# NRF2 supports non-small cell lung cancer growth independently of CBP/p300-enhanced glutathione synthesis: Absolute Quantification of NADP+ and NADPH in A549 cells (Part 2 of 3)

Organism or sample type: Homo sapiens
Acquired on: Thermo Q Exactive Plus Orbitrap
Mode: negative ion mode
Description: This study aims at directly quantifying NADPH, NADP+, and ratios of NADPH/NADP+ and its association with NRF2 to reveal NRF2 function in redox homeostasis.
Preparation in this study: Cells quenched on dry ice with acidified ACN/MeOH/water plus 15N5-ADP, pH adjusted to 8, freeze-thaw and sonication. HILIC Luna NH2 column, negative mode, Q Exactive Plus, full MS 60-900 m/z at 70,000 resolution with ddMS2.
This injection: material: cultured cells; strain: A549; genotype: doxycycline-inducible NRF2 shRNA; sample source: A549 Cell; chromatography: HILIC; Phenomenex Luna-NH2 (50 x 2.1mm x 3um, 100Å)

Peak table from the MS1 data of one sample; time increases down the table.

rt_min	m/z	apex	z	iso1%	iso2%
2.11	635.144	1.2e5	1	26	-
2.11	63.957	9.6e4	-	-	-
2.11	408.037	9.5e4	-	-	-
2.11	493.318	7.1e4	-	-	-
2.11	344.999	7.1e4	-	-	-
2.11	153.067	7.0e4	-	-	-
2.11	228.099	3.0e5	-	-	-
2.11	60.020	6.1e4	-	-	-
2.13	128.036	2.9e5	-	-	-
2.13	143.046	2.7e5	-	-	-
2.13	62.022	9.7e4	-	-	-
2.14	330.054	3.1e5	1	15	-
2.14	285.101	2.9e5	-	-	-
2.14	247.041	1.6e5	-	-	-
2.14	293.177	1.4e5	-	-	-
2.14	406.039	1.2e5	-	-	-
2.14	145.062	7.0e4	-	-	-
2.14	160.008	2.6e5	-	-	-
2.14	193.054	2.5e5	-	-	-
2.14	497.313	2.1e5	-	-	-
2.15	236.992	1.6e5	-	-	-
2.15	65.015	1.4e6	-	-	-
2.15	217.014	5.5e5	-	-	-
2.15	136.937	3.7e5	-	-	-
2.15	283.029	2.2e5	-	-	-
2.15	562.035	1.7e5	-	-	-
2.15	184.010	8.2e4	-	-	-
2.15	216.970	7.1e4	-	-	-
2.15	249.038	6.9e4	-	-	-
2.15	502.023	6.3e4	-	-	-
2.16	192.034	8.3e4	-	-	-
2.16	217.027	7.2e4	-	-	-
2.16	310.077	7.0e4	-	-	-
2.16	172.081	2.4e5	-	-	-
2.16	568.052	1.1e5	-	-	-
2.16	253.021	1.0e5	-	-	-
2.16	263.041	8.7e4	-	-	-
2.17	176.043	1.6e5	-	-	-
2.17	319.080	1.1e5	-	-	-
2.17	651.109	8.4e4	-	-	-
